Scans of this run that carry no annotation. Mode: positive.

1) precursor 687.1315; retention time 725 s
Abundant, over 20% at m/z 687.131.
Less abundant, 5 to 20% at m/z 389.249 / 409.265 / 438.282 / 447.289 / 467.304 / 505.329 / 621.414 / 679.451.
Low abundance, up to 5% at m/z 117.090 / 175.130 / 313.198 / 380.242 / 438.788 / 467.804 / 496.325 / 563.369 / 685.454.

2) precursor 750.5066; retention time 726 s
Abundant, over 20% at m/z 750.506.
Less abundant, 5 to 20% at m/z 117.091.
Low abundance, up to 5% at m/z 115.072 / 133.084 / 157.119 / 165.101 / 226.950 / 313.199 / 347.204 / 405.239 / 409.769 / 438.286 / 447.285 / 467.307 / 475.306 / 701.476 / 701.795 / 702.141.

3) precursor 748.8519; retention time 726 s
Abundant, over 20% at m/z 117.090 / 157.104 / 175.133 / 226.948 / 388.243 / 389.250 / 409.263 / 446.280 / 447.293 / 467.305 / 475.304 / 482.307 / 504.819 / 620.410 / 621.411 / 637.407 / 737.490 / 746.176.

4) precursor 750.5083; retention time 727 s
Abundant, over 20% at m/z 750.507.
Less abundant, 5 to 20% at m/z 117.091 / 175.132 / 226.949.
Low abundance, up to 5% at m/z 99.078 / 380.241 / 389.243 / 405.242 / 417.773 / 446.287 / 447.291 / 467.304 / 475.306 / 562.368 / 621.415 / 679.452 / 723.478 / 737.494.

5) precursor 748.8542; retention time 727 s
Abundant, over 20% at m/z 99.080 / 115.074 / 117.090 / 175.132 / 226.951 / 233.175 / 347.200 / 380.242 / 389.254 / 409.267 / 438.283 / 504.321 / 533.341 / 562.374 / 621.409 / 679.457 / 695.451 / 745.837.

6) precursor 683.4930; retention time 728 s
Abundant, over 20% at m/z 117.089 / 175.133 / 313.198 / 351.224 / 380.245 / 389.247 / 409.266 / 438.286 / 447.292 / 467.307 / 467.806 / 496.329 / 496.825 / 505.333 / 525.345 / 563.370 / 621.416 / 679.455.

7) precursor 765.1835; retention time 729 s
Abundant, over 20% at m/z 765.185.
Less abundant, 5 to 20% at m/z 117.090 / 157.121 / 158.963 / 226.950 / 380.247 / 389.249 / 409.263 / 438.284 / 447.287 / 467.302 / 468.295 / 496.327 / 496.829 / 525.350 / 525.857 / 621.414 / 737.492.

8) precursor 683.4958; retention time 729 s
Abundant, over 20% at m/z 117.090 / 175.133 / 186.124 / 233.172 / 351.220 / 380.244 / 389.246 / 409.266 / 438.282 / 438.788 / 447.291 / 467.308 / 496.326 / 505.332 / 525.351 / 563.373 / 621.417 / 679.454.

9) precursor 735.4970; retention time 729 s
Abundant, over 20% at m/z 226.949 / 735.498.
Less abundant, 5 to 20% at m/z 90.976 / 99.082 / 117.090 / 157.103 / 158.965 / 215.143 / 362.924 / 380.247 / 467.298 / 525.352 / 679.449 / 686.799 / 687.136 / 687.466 / 732.492 / 732.988.

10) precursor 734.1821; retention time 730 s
Abundant, over 20% at m/z 158.963 / 226.952.
Less abundant, 5 to 20% at m/z 117.090 / 172.106 / 331.213 / 438.286 / 447.290 / 482.312 / 511.338 / 535.353 / 540.359 / 679.459 / 686.805 / 687.127 / 730.827 / 731.172 / 731.494 / 731.833.

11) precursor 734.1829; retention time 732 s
Abundant, over 20% at m/z 158.963 / 226.950.
Less abundant, 5 to 20% at m/z 90.977 / 99.080 / 157.124 / 294.934 / 362.924 / 380.248 / 409.268 / 409.766 / 453.298 / 467.304 / 651.427 / 686.795 / 687.139 / 709.460 / 731.158 / 731.498.

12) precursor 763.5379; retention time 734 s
Abundant, over 20% at m/z 158.963 / 216.923 / 226.951 / 352.898.
Less abundant, 5 to 20% at m/z 90.976 / 117.090 / 351.729 / 352.795 / 362.922 / 389.247 / 409.271 / 420.883 / 447.294 / 496.336 / 505.337 / 525.348 / 554.375 / 737.504.

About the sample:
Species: Rattus norvegicus
Mass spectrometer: impact
Material: cecal content
Method: C18 reversed-phase UHPLC, positive mode, Bruker maXis Impact
